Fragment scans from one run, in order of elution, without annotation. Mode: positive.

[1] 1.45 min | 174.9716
97.9949   33.8 / 107.0006   60.3 / 116.0051   100.0 / 117.0034   14.9 / 125.0136   21.0 / 137.0018   56.7 / 146.0080   26.0 / 147.0066   14.9 / 156.9646   11.0 / 173.0794   18.0

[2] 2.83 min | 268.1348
115.0578   7.9 / 117.0755   9.9 / 175.0411   7.8 / 179.1198   8.1 / 206.0974   8.3 / 233.1266   8.3 / 250.1290   41.0 / 252.1461   7.8 / 266.1240   12.7 / 268.1356   100.0

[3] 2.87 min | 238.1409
97.0086   64.9 / 109.0287   21.2 / 114.0379   19.4 / 141.0362   26.7 / 164.1086   100.0 / 165.0907   28.5 / 193.0950   20.1 / 207.1005   50.7 / 208.1094   27.8 / 222.0944   52.1

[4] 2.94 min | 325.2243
169.9203   7.8 / 207.0421   8.2 / 233.1645   18.8 / 247.1332   11.9 / 247.1739   8.1 / 248.0101   8.5 / 263.0735   8.4 / 274.2001   9.2 / 309.1059   7.9 / 325.2274   100.0

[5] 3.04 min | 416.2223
145.1101   11.5 / 223.1343   11.2 / 253.1010   17.6 / 265.2180   12.1 / 300.0919   12.3 / 337.1594   14.8 / 338.1249   11.2 / 347.0879   10.8 / 414.2665   10.8 / 416.2225   100.0

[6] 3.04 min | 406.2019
131.0835   32.6 / 143.0864   32.2 / 250.1455   39.1 / 342.1977   38.3 / 358.1918   33.3 / 374.2143   89.6 / 390.2084   71.6 / 391.2210   36.8 / 392.2278   90.0 / 406.2064   100.0

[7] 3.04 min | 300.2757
105.0688   13.8 / 169.1229   16.4 / 205.8781   11.2 / 209.9446   9.9 / 219.1029   23.2 / 220.1003   12.7 / 221.1169   15.0 / 225.1068   10.3 / 258.0807   10.8 / 300.2753   100.0

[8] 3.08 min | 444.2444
168.0454   7.0 / 181.0880   6.3 / 266.1833   26.9 / 267.1835   5.9 / 406.2033   6.6 / 412.1957   8.6 / 424.2157   13.1 / 425.2199   10.5 / 442.2271   16.7 / 444.2471   100.0

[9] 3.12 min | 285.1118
137.1076   10.6 / 166.0507   9.9 / 168.0501   9.9 / 205.0581   12.6 / 205.1312   61.4 / 207.0446   10.2 / 209.0800   14.1 / 214.0526   13.0 / 244.0760   10.8 / 285.1138   100.0

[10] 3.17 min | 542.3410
114.0952   6.9 / 142.0871   9.0 / 157.0948   6.7 / 168.0446   8.7 / 231.1702   7.3 / 332.2053   8.9 / 441.2280   9.6 / 524.1971   7.9 / 540.2543   8.4 / 542.3421   100.0

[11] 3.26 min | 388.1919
149.1175   43.4 / 234.1486   42.4 / 259.1084   38.3 / 306.1654   41.8 / 340.1669   41.8 / 360.2019   43.4 / 372.2006   100.0 / 374.2237   47.9 / 386.1967   36.2 / 388.1911   74.0

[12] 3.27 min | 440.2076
140.0517   40.2 / 152.0512   56.7 / 153.0588   50.0 / 168.0488   55.4 / 208.0784   100.0 / 266.1820   51.4 / 372.1562   39.2 / 408.2022   64.8 / 424.2133   75.0 / 438.1894   38.2

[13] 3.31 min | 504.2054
152.0547   24.0 / 180.0472   22.6 / 195.0705   23.8 / 220.0762   31.7 / 276.1068   19.8 / 486.1937   45.6 / 487.1961   21.2 / 488.1882   18.4 / 502.1836   27.7 / 504.2088   100.0

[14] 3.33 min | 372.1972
129.0677   45.7 / 171.1235   44.8 / 197.1258   47.4 / 203.0831   47.4 / 269.1740   41.4 / 270.2444   41.4 / 340.1724   51.7 / 350.1536   46.6 / 370.1954   48.3 / 372.1924   100.0

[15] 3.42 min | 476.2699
168.0481   51.9 / 169.0569   14.0 / 181.0561   18.8 / 208.0831   13.3 / 218.1189   47.1 / 246.1140   21.8 / 359.1965   100.0 / 360.1985   28.3 / 473.2087   16.8 / 474.2039   13.1

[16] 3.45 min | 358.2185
193.1059   2.2 / 211.1498   2.3 / 218.0992   2.9 / 245.1385   2.4 / 251.1334   2.2 / 274.1630   4.8 / 326.1908   4.0 / 355.2745   2.9 / 356.1816   18.2 / 358.2207   100.0

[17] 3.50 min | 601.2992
166.0688   8.2 / 301.1513   10.4 / 384.6935   7.2 / 394.1747   7.1 / 406.2026   7.4 / 449.9412   8.5 / 521.2923   7.8 / 547.9028   8.1 / 599.3115   8.7 / 601.3012   100.0

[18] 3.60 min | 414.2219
105.0676   3.6 / 272.1304   5.1 / 287.1599   3.5 / 322.1346   3.1 / 386.2351   6.9 / 387.2414   4.0 / 396.2127   22.6 / 397.2143   4.4 / 411.2357   3.9 / 414.2242   100.0

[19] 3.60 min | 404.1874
166.0674   48.4 / 208.0794   45.2 / 216.0851   47.3 / 232.0795   39.4 / 305.1686   70.8 / 372.1617   44.7 / 374.2152   100.0 / 388.1963   51.1 / 390.2068   80.3 / 404.1846   71.3

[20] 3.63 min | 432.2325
204.1140   15.9 / 235.1223   15.5 / 343.1867   14.2 / 360.1945   10.6 / 393.7517   11.3 / 396.2139   21.4 / 414.2216   20.6 / 415.2206   17.2 / 430.2009   80.5 / 432.2338   100.0

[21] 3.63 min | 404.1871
125.0297   38.5 / 166.0670   38.9 / 190.0671   38.1 / 354.1498   47.5 / 372.1594   59.4 / 372.2095   84.0 / 374.2131   55.8 / 388.1920   98.3 / 390.2102   100.0 / 402.2277   41.0

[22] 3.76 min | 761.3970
168.0557   13.2 / 255.1790   16.9 / 335.0428   13.2 / 564.3094   12.4 / 567.2861   13.2 / 600.4835   12.8 / 642.3298   13.5 / 645.3134   14.3 / 759.3841   13.9 / 761.3992   100.0

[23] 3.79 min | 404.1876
140.0530   100.0 / 152.0571   59.3 / 194.0664   53.1 / 208.0812   61.7 / 232.0776   72.2 / 303.1562   67.9 / 356.1617   63.6 / 374.1870   67.3 / 388.1943   97.5 / 390.2087   55.6

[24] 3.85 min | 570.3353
104.1081   7.6 / 127.0605   10.4 / 170.1124   6.9 / 239.1415   100.0 / 239.1914   10.1 / 240.1423   12.5 / 429.1955   7.2 / 511.1812   7.4 / 568.2153   10.3 / 570.3365   8.9

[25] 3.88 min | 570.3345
98.0629   13.7 / 113.0636   9.7 / 126.0560   13.7 / 211.1446   20.4 / 239.1370   100.0 / 240.1388   16.4 / 249.1549   9.4 / 290.0438   9.9 / 568.1129   10.6 / 570.3365   18.2

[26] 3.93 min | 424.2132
152.0517   69.6 / 153.0575   30.1 / 168.0495   26.5 / 194.0608   32.0 / 220.0798   54.2 / 238.0897   56.1 / 276.1061   34.1 / 372.1995   31.9 / 390.2084   29.8 / 424.2152   100.0

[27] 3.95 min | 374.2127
119.0864   9.2 / 137.0437   8.8 / 164.0488   9.0 / 243.1403   8.8 / 326.1931   9.3 / 342.1882   9.2 / 344.1973   10.7 / 358.2273   28.1 / 359.2373   10.2 / 374.2141   100.0

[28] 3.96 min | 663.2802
161.0606   9.6 / 208.0858   7.0 / 248.1730   7.6 / 426.2387   15.6 / 569.2703   12.5 / 570.2787   8.1 / 584.3097   8.8 / 591.2629   8.8 / 650.3361   7.8 / 663.2851   100.0

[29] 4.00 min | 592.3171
152.0674   2.6 / 166.0471   12.4 / 261.1213   6.4 / 279.1289   9.0 / 280.1357   2.7 / 350.2008   2.2 / 378.1992   17.2 / 379.1999   7.4 / 520.2970   9.7 / 592.3204   100.0

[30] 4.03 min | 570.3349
98.0601   8.4 / 126.0561   10.6 / 211.1447   15.0 / 212.1452   4.0 / 239.1399   100.0 / 240.1422   13.3 / 241.1395   4.6 / 338.2048   5.4 / 480.3089   4.2 / 570.3429   8.9

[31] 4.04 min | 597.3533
124.0739   64.6 / 152.0717   84.7 / 237.1547   49.8 / 265.1538   37.2 / 279.1478   35.9 / 354.2439   36.3 / 379.2112   43.1 / 382.2275   47.5 / 594.3235   56.1 / 597.3589   100.0

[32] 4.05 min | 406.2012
208.0804   23.7 / 232.0773   27.3 / 340.1682   24.4 / 356.1658   71.8 / 357.1726   34.9 / 358.1840   35.1 / 388.1933   77.0 / 389.1988   29.4 / 390.2082   77.9 / 406.2057   100.0

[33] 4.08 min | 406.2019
161.0957   21.8 / 204.0813   21.1 / 232.0770   42.3 / 356.1676   54.6 / 374.1780   29.8 / 388.1956   67.1 / 389.1943   36.8 / 390.2069   28.9 / 403.2453   20.9 / 406.2040   100.0

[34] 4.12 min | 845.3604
321.0897   21.8 / 355.0789   44.3 / 357.0732   23.5 / 373.0882   53.3 / 375.0874   24.0 / 436.1366   40.2 / 454.1450   100.0 / 455.1480   36.7 / 456.1420   50.7 / 457.1447   17.6

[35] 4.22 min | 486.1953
152.0539   28.7 / 153.0587   16.5 / 208.0823   22.3 / 209.0865   26.3 / 220.0780   23.9 / 356.0968   34.2 / 372.1972   17.8 / 390.2093   26.5 / 452.1917   23.8 / 486.1975   100.0

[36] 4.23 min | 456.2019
127.0766   17.4 / 165.0623   13.7 / 168.0488   100.0 / 196.8995   10.5 / 254.0816   13.3 / 324.1597   13.1 / 360.2285   9.9 / 390.2058   10.7 / 406.1969   9.6 / 456.2049   24.7

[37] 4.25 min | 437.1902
152.0536   54.4 / 166.0668   18.2 / 168.0468   54.3 / 169.0543   39.7 / 180.0475   19.0 / 190.0678   20.0 / 192.0811   18.2 / 220.0799   45.5 / 238.0901   100.0 / 310.1150   18.6

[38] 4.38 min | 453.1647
138.0322   11.8 / 152.0532   11.1 / 153.0231   15.1 / 156.0459   12.3 / 168.0475   100.0 / 182.0668   9.4 / 208.0809   9.7 / 236.0738   12.7 / 436.1936   10.4 / 453.1671   33.3

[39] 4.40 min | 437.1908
152.0533   24.2 / 168.0484   21.4 / 169.0527   12.1 / 190.0674   8.3 / 220.0806   15.6 / 238.0890   16.1 / 292.0921   9.0 / 310.1084   13.5 / 386.4759   8.8 / 437.1938   100.0

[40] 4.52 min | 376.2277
99.0262   4.6 / 133.0990   3.1 / 141.0708   3.2 / 143.0859   3.0 / 201.1313   3.9 / 326.1989   5.7 / 344.2034   7.1 / 358.2187   10.4 / 374.2155   9.7 / 376.2324   100.0

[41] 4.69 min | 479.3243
105.0694   4.5 / 190.0255   5.4 / 191.1555   5.7 / 227.1527   7.7 / 228.1622   6.1 / 267.1904   4.5 / 281.2024   5.0 / 461.3161   12.1 / 462.3206   5.9 / 479.3262   100.0

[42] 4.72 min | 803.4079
466.2320   4.5 / 567.2827   21.1 / 568.2883   12.9 / 569.2820   3.5 / 627.3065   8.1 / 665.3497   3.3 / 683.3685   16.1 / 684.3706   9.8 / 801.4490   3.3 / 803.4119   100.0

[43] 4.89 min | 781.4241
178.0311   32.1 / 426.2467   24.8 / 587.3167   54.7 / 605.3223   76.6 / 606.3318   33.7 / 647.3369   74.7 / 648.3384   26.0 / 703.4028   40.6 / 763.4224   44.7 / 781.4326   100.0

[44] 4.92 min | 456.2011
97.0118   9.0 / 112.0207   10.1 / 143.0198   9.2 / 153.9338   12.1 / 162.0410   9.0 / 168.0488   100.0 / 263.1444   9.4 / 278.1259   9.6 / 288.1964   9.0 / 456.2014   43.3

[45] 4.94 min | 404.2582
127.0251   5.0 / 152.0542   7.0 / 161.0981   6.2 / 191.1087   4.5 / 208.0807   6.5 / 356.1655   7.1 / 374.1837   5.0 / 388.1956   10.2 / 390.2184   4.6 / 404.2617   100.0

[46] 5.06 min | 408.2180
161.0983   14.3 / 178.0705   18.5 / 182.0641   23.8 / 208.0817   12.0 / 222.0948   18.7 / 248.1136   12.2 / 356.2036   14.8 / 388.1965   11.5 / 390.2105   29.4 / 408.2199   100.0

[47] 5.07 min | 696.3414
162.0387   10.2 / 164.9245   10.8 / 184.1003   10.6 / 226.9503   12.5 / 262.1157   10.2 / 361.1362   9.6 / 468.2354   10.4 / 598.2808   12.5 / 599.2916   11.5 / 696.3430   100.0

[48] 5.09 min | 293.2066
136.1191   6.0 / 159.1204   6.3 / 161.0974   6.8 / 195.1368   6.6 / 257.1191   6.1 / 260.1153   10.8 / 265.0073   6.2 / 275.1928   11.3 / 291.1882   7.6 / 293.2084   100.0

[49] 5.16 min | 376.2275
117.0667   10.6 / 152.0531   8.2 / 161.0950   14.2 / 204.1000   8.8 / 272.1654   11.5 / 345.2153   12.9 / 356.6658   6.6 / 358.2238   12.0 / 374.2205   21.2 / 376.2324   100.0

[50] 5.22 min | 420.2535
154.0748   15.1 / 178.0356   12.4 / 178.0677   26.1 / 218.0627   11.6 / 236.0770   19.8 / 248.1639   12.4 / 335.1529   13.9 / 354.1642   13.9 / 402.1690   19.3 / 420.2559   100.0

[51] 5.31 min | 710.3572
496.2318   8.2 / 498.2040   24.7 / 593.2838   10.2 / 611.2928   16.1 / 612.3058   8.7 / 664.3490   11.0 / 665.1700   8.2 / 677.8058   8.7 / 684.3088   8.0 / 710.3604   100.0

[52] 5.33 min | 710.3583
136.0424   1.4 / 496.2370   1.5 / 497.2424   1.7 / 498.2106   13.8 / 499.2108   4.5 / 611.2919   2.8 / 612.3018   2.1 / 707.3922   1.5 / 708.3335   2.0 / 710.3607   100.0

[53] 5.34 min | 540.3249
112.1110   13.4 / 153.1397   19.4 / 181.1342   100.0 / 182.1393   12.7 / 209.1286   83.5 / 210.1290   11.8 / 332.2076   26.8 / 333.2078   12.7 / 422.4430   8.4 / 540.3295   75.3

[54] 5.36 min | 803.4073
259.1915   15.5 / 487.2178   22.7 / 603.3513   13.1 / 621.3857   14.9 / 665.3448   15.5 / 683.3687   24.5 / 699.4240   17.8 / 725.3862   15.5 / 801.4653   14.2 / 803.4135   100.0

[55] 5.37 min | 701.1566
563.1580   11.7 / 607.1431   30.5 / 608.1398   12.5 / 609.1395   13.0 / 665.1821   18.4 / 666.1848   16.8 / 667.1824   13.2 / 668.1771   8.1 / 698.3538   8.4 / 701.1594   100.0

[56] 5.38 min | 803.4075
408.2176   5.7 / 487.2249   10.0 / 488.2208   7.1 / 621.3597   5.9 / 634.3315   6.1 / 665.3557   11.0 / 666.3440   6.2 / 743.3845   9.4 / 801.4352   6.6 / 803.4125   100.0

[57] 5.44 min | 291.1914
135.1132   7.9 / 137.0589   5.8 / 137.1521   5.6 / 160.1336   6.3 / 171.1132   5.6 / 178.1272   6.3 / 186.1067   7.9 / 232.0153   5.6 / 252.9332   6.8 / 291.1917   100.0

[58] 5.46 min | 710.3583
361.1642   0.9 / 397.1730   1.2 / 496.2429   2.0 / 498.2100   11.3 / 499.2107   3.3 / 500.2182   1.3 / 593.2806   2.6 / 611.2958   3.1 / 612.3002   1.1 / 710.3635   100.0

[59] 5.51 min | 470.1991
175.1433   25.4 / 176.0770   18.2 / 180.0795   18.8 / 217.1103   19.8 / 260.2047   18.5 / 340.1052   21.3 / 359.2821   26.0 / 436.1924   18.5 / 437.2045   20.4 / 470.2027   100.0

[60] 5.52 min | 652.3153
148.1127   12.0 / 197.1173   11.1 / 344.6963   18.7 / 347.1372   12.2 / 440.1682   36.9 / 441.1715   15.9 / 480.4933   13.6 / 536.2435   14.7 / 547.2596   13.4 / 652.3151   100.0

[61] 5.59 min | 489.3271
136.0738   13.4 / 169.0446   11.9 / 229.9434   12.1 / 238.1292   11.3 / 283.1474   11.7 / 346.2217   21.3 / 382.6626   13.2 / 383.1611   12.5 / 387.2306   44.0 / 489.3299   100.0

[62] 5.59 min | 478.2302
133.1012   5.4 / 218.9621   5.2 / 257.1066   5.2 / 317.1463   6.3 / 329.0628   5.2 / 444.1721   5.2 / 450.1949   5.1 / 476.2921   6.7 / 476.3777   6.0 / 478.2331   100.0

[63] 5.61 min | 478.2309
224.1095   1.2 / 301.2723   0.8 / 403.2517   0.8 / 419.3157   0.7 / 422.1582   1.7 / 423.1678   0.8 / 465.8866   0.7 / 475.3190   0.9 / 476.2904   1.3 / 478.2349   100.0

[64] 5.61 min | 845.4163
178.0298   8.1 / 478.2318   7.0 / 480.2215   5.8 / 529.2286   10.7 / 624.3281   5.8 / 707.3727   5.6 / 741.4153   6.3 / 785.4077   8.2 / 785.5308   5.9 / 845.4227   100.0

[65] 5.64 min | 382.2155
184.0485   4.0 / 209.1173   3.5 / 220.0282   3.5 / 239.0973   3.5 / 245.0875   3.9 / 257.1187   3.6 / 273.1984   3.7 / 341.1430   3.8 / 353.1350   3.5 / 382.2172   100.0

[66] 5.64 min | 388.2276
166.0670   12.2 / 178.0723   14.4 / 181.0913   13.7 / 235.1302   12.9 / 309.2048   15.4 / 328.2155   20.4 / 329.2189   12.2 / 340.1682   15.4 / 372.1976   11.2 / 388.2280   100.0

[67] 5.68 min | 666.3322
312.1989   4.4 / 388.9984   4.6 / 452.2169   4.6 / 482.2126   15.7 / 500.7351   5.3 / 554.0962   4.2 / 555.7419   4.1 / 567.2585   6.2 / 663.2233   4.6 / 666.3358   100.0

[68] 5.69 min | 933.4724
478.2323   100.0 / 479.2350   24.3 / 480.2307   28.3 / 481.2346   7.6

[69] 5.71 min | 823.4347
178.0314   44.1 / 290.1205   27.2 / 587.3096   35.7 / 647.3360   100.0 / 648.3382   39.9 / 649.3362   25.2 / 703.3989   27.3 / 704.4052   22.9 / 763.4151   71.0 / 823.4390   64.1

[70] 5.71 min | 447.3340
105.0702   8.5 / 172.1688   5.3 / 186.1272   6.6 / 227.1539   25.7 / 228.1532   5.3 / 250.1799   9.4 / 267.1845   25.5 / 268.1923   12.5 / 278.1756   4.8 / 447.3348   100.0

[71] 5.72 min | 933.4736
478.2320   100.0 / 479.2323   20.3 / 480.2278   36.4 / 481.2376   5.9 / 843.3239   4.2

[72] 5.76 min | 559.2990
105.0666   15.3 / 107.0479   8.2 / 204.1562   8.7 / 312.8712   8.0 / 358.0253   8.5 / 363.1805   9.4 / 484.4317   8.2 / 521.2913   9.8 / 557.3082   9.9 / 559.3016   100.0

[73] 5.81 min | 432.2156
163.0816   6.5 / 167.0982   6.5 / 245.0694   6.5 / 250.1104   6.6 / 259.0858   7.5 / 313.1407   6.8 / 371.1742   9.2 / 414.2097   22.5 / 415.2060   13.4 / 432.2181   100.0

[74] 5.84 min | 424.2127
152.0488   16.4 / 166.0709   16.2 / 182.0630   100.0 / 182.0992   19.8 / 194.1029   18.5 / 222.0909   17.4 / 240.1058   23.5 / 277.0890   17.4 / 422.1566   46.2 / 424.2156   63.9

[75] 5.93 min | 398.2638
166.0709   10.4 / 179.0697   6.7 / 224.1092   9.2 / 227.1025   10.6 / 250.1232   7.2 / 259.1302   6.1 / 280.1354   7.8 / 296.1266   6.4 / 357.1429   7.2 / 398.2660   100.0

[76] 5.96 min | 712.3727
211.1428   12.5 / 303.2684   12.9 / 480.2535   11.8 / 498.2137   27.1 / 500.2333   21.4 / 513.2601   11.2 / 640.3215   12.9 / 709.8133   11.4 / 710.3592   42.7 / 712.3776   100.0

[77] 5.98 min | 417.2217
179.0670   36.5 / 199.0698   27.1 / 205.0831   39.3 / 259.1292   54.4 / 273.1477   28.3 / 285.1435   38.6 / 371.1826   100.0 / 372.1857   24.6 / 383.2213   28.6 / 417.2255   40.7

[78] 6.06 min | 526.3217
142.0859   5.3 / 180.0672   7.0 / 183.1185   5.0 / 308.1247   5.7 / 395.2614   5.5 / 400.2398   5.0 / 451.2936   12.6 / 452.2888   7.0 / 510.9651   6.1 / 526.3259   100.0

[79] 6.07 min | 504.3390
161.1301   7.3 / 189.1248   14.5 / 203.1808   11.1 / 288.2361   9.2 / 301.1718   9.2 / 313.2733   7.1 / 316.2297   17.6 / 429.3129   100.0 / 430.3116   35.5 / 504.3452   12.9

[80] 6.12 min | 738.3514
141.0768   6.3 / 436.2185   6.3 / 540.2141   8.6 / 549.1420   5.7 / 639.2891   23.0 / 640.2891   7.5 / 641.2972   7.2 / 695.2706   6.8 / 735.4362   7.0 / 738.3544   100.0

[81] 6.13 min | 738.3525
313.2786   5.2 / 526.3226   2.4 / 540.2216   3.0 / 579.2681   3.3 / 587.4977   2.4 / 639.2863   13.3 / 640.3016   6.9 / 641.2779   2.8 / 736.3873   2.5 / 738.3557   100.0

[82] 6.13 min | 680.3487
182.1176   5.4 / 367.1593   7.4 / 482.2131   12.1 / 535.2786   15.3 / 581.2871   20.0 / 582.2808   10.5 / 583.2827   6.8 / 608.3658   6.0 / 678.4340   6.1 / 680.3492   100.0

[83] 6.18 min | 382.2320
109.0910   8.2 / 119.0845   9.4 / 206.0980   6.5 / 231.1127   7.9 / 238.0414   6.2 / 251.1575   6.7 / 287.2276   6.7 / 363.6593   7.0 / 380.2600   6.7 / 382.2336   100.0

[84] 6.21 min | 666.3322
275.1530   7.0 / 358.1349   7.4 / 454.1855   17.5 / 455.1902   8.3 / 482.2145   9.7 / 483.2225   11.6 / 549.2550   12.4 / 567.2733   7.0 / 577.2868   9.0 / 666.3362   100.0

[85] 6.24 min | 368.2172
155.0890   8.1 / 221.1406   8.1 / 229.1439   7.9 / 237.1024   8.1 / 259.2904   8.1 / 278.2285   9.4 / 283.9110   8.6 / 320.1372   8.8 / 349.1521   9.8 / 368.2207   100.0

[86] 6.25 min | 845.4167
456.1430   4.7 / 529.2449   5.3 / 633.3331   6.9 / 647.3507   6.7 / 665.3596   11.4 / 666.3628   5.9 / 725.3744   9.8 / 785.3936   8.4 / 786.4042   6.3 / 845.4241   100.0

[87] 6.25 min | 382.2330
133.0689   11.1 / 163.0789   5.9 / 167.0794   5.4 / 178.0289   7.5 / 215.0810   6.2 / 227.0849   5.7 / 348.6580   5.9 / 379.1661   5.7 / 380.2595   19.0 / 382.2358   100.0

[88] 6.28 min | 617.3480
163.0487   9.0 / 164.0564   1.6 / 208.1472   1.6 / 258.1202   6.9 / 259.1232   2.2 / 276.1330   12.4 / 277.1323   2.3 / 375.1999   20.3 / 376.2048   3.0 / 617.3524   100.0

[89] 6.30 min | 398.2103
166.0714   10.1 / 224.1155   19.3 / 250.1256   9.0 / 299.1571   9.1 / 313.1456   11.1 / 317.1543   9.2 / 352.2209   24.2 / 354.2307   9.1 / 396.1901   14.6 / 398.2119   100.0

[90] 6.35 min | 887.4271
178.0340   19.0 / 606.3176   19.9 / 647.3439   20.4 / 648.3528   18.1 / 707.3671   29.7 / 708.3747   23.6 / 767.3920   32.3 / 768.3971   18.4 / 827.4089   22.9 / 887.4331   100.0

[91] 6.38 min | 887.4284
546.2997   7.4 / 606.3239   5.8 / 607.3251   4.2 / 647.3463   10.2 / 707.3702   11.1 / 708.3759   9.2 / 767.3901   12.6 / 768.3889   4.1 / 828.4234   3.1 / 887.4327   100.0

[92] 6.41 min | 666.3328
121.1042   12.1 / 199.0700   14.6 / 372.1634   12.3 / 399.1413   13.6 / 401.1561   13.4 / 454.1874   19.3 / 544.8323   11.5 / 663.1874   37.0 / 664.1853   31.6 / 666.3357   100.0

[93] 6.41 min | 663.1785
105.0199   21.4 / 121.1032   37.8 / 140.0529   31.8 / 268.0933   31.5 / 368.1174   20.6 / 371.1748   31.8 / 454.1889   54.7 / 521.2523   20.2 / 661.3078   20.6 / 663.1850   100.0

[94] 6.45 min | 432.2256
178.9488   7.4 / 292.1392   6.9 / 315.2029   6.8 / 347.1692   9.4 / 384.1836   7.1 / 393.2937   7.4 / 395.1392   6.5 / 412.1891   7.0 / 430.1939   7.0 / 432.2274   100.0

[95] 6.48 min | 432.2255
168.0474   2.4 / 169.0532   1.6 / 214.0100   1.1 / 302.2194   1.1 / 333.2021   1.2 / 368.2231   1.6 / 384.1853   5.3 / 385.2007   1.2 / 430.1942   1.3 / 432.2282   100.0

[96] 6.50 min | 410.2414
166.0685   22.9 / 169.0552   14.7 / 183.0590   15.5 / 198.0630   12.9 / 200.0833   21.6 / 280.1368   21.1 / 378.2195   100.0 / 379.2199   40.7 / 380.2181   48.2 / 410.2452   31.4

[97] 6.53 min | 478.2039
119.0878   1.2 / 174.0913   2.4 / 174.1214   1.3 / 344.2586   10.3 / 345.2628   3.7 / 366.2435   6.5 / 367.2418   1.6 / 462.2973   1.5 / 476.1984   1.4 / 478.2072   100.0

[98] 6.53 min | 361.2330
115.0532   10.8 / 117.0709   10.4 / 120.0790   10.4 / 133.0688   11.6 / 140.0557   11.2 / 142.0502   11.2 / 143.0935   10.8 / 180.2264   10.2 / 359.2157   19.3 / 361.2368   100.0

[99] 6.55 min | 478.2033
117.0710   0.9 / 174.0877   0.9 / 234.0905   0.9 / 344.2589   12.9 / 345.2621   3.1 / 361.2379   0.8 / 366.2411   4.2 / 367.2461   1.0 / 476.2346   1.1 / 478.2076   100.0

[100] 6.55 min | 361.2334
98.9781   8.8 / 143.0862   11.7 / 158.9623   13.3 / 226.9565   10.0 / 245.1222   9.0 / 246.1641   8.8 / 296.1228   8.6 / 333.2203   10.7 / 359.1975   8.6 / 361.2358   100.0

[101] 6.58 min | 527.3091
105.0693   2.8 / 128.0726   2.3 / 155.0868   2.2 / 171.1185   2.4 / 177.0717   3.1 / 203.1555   8.7 / 249.1447   3.2 / 269.2052   5.4 / 418.3342   2.4 / 527.3140   100.0

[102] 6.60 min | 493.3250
131.0837   10.2 / 145.1006   10.9 / 156.0948   12.7 / 163.0868   11.3 / 169.1700   15.9 / 186.1308   10.4 / 215.1579   31.1 / 325.1824   10.9 / 490.0214   10.0 / 493.3299   100.0

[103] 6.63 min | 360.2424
117.0580   6.2 / 135.0793   7.3 / 140.0528   7.4 / 213.1272   6.6 / 230.1543   6.9 / 231.1010   15.4 / 232.1000   8.4 / 245.1532   6.4 / 358.1980   6.4 / 360.2456   100.0

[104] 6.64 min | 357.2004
140.0551   32.5 / 161.1352   32.5 / 190.0973   47.6 / 231.1001   62.6 / 288.9256   38.0 / 328.2021   33.7 / 350.7458   31.3 / 355.1923   31.9 / 355.2739   39.8 / 357.1991   100.0

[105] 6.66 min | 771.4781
165.0623   9.6 / 235.1391   8.2 / 277.1442   8.7 / 368.2509   10.5 / 376.2323   17.7 / 392.2288   9.0 / 730.1245   8.2 / 768.4327   10.1 / 769.4446   20.7 / 771.4863   100.0

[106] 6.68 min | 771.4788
180.0824   6.3 / 241.1252   6.7 / 276.1314   6.7 / 307.1599   7.0 / 313.2729   7.0 / 368.2030   12.2 / 406.8408   6.7 / 410.2346   9.2 / 769.4653   9.9 / 771.4839   100.0

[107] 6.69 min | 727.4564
195.1052   6.1 / 270.9830   5.8 / 277.1908   5.5 / 360.2477   6.7 / 363.1965   6.7 / 694.3065   5.5 / 724.3784   16.9 / 724.9124   6.0 / 725.3743   8.7 / 727.4567   100.0

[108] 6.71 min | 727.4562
186.0928   4.4 / 224.1102   6.2 / 275.1627   5.1 / 309.1682   4.6 / 485.0015   4.5 / 552.8607   4.2 / 641.3940   7.2 / 724.3782   17.4 / 725.3849   9.6 / 727.4595   100.0

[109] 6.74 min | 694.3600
268.0930   3.3 / 381.1744   7.5 / 480.2371   6.7 / 482.2143   25.3 / 483.2164   8.6 / 577.2844   3.8 / 595.2999   7.6 / 596.3124   4.5 / 692.3446   6.1 / 694.3666   100.0

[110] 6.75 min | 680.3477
268.0976   3.5 / 468.1996   29.8 / 469.2015   7.8 / 480.2461   5.6 / 563.2746   6.5 / 567.2606   2.2 / 581.2808   7.6 / 582.2840   3.7 / 634.3533   2.0 / 680.3513   100.0

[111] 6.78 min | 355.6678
139.1263   4.0 / 181.0531   4.9 / 231.0914   4.2 / 272.1438   5.9 / 284.0554   5.3 / 303.1162   3.9 / 325.1532   3.6 / 332.3053   4.4 / 353.2417   3.9 / 355.6703   100.0

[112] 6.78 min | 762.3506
321.1161   5.4 / 694.3684   100.0 / 695.3694   45.5 / 696.3734   11.6 / 716.3467   9.2 / 717.3502   5.2

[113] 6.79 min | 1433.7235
694.3686   100.0 / 695.3717   43.4 / 696.3727   9.2 / 716.3481   15.3 / 717.3550   5.1 / 762.3567   37.3 / 763.3564   15.2

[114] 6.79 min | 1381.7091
710.3397   100.0 / 711.3452   53.6 / 712.3444   19.9 / 713.3448   5.0

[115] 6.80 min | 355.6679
143.0838   1.9 / 180.0820   2.1 / 217.0670   2.4 / 223.1161   2.1 / 235.1143   2.0 / 284.0617   2.3 / 315.0977   4.4 / 333.1152   2.5 / 353.1452   2.1 / 355.6695   100.0

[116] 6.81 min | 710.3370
197.1237   2.0 / 498.1877   2.2 / 518.2353   1.5 / 522.2734   1.5 / 593.2570   2.3 / 598.3730   1.4 / 611.2686   2.5 / 684.8638   2.0 / 707.4142   1.6 / 710.3395   100.0

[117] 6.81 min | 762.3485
224.1052   4.1 / 321.1119   5.2 / 482.2111   5.6 / 595.2958   5.9 / 694.3668   100.0 / 695.3710   46.7 / 696.3644   9.8 / 716.3463   11.5 / 717.3721   4.4

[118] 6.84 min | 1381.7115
710.3403   100.0 / 711.3434   39.4 / 712.3419   22.2 / 713.3475   5.2

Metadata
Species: Cyanobacteria
Mass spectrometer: maXis
Preparation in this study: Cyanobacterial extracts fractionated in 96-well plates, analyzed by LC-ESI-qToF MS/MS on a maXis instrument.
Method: LC-ESI-qToF MS/MS, maXis
Data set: Cyanobacteria
MassIVE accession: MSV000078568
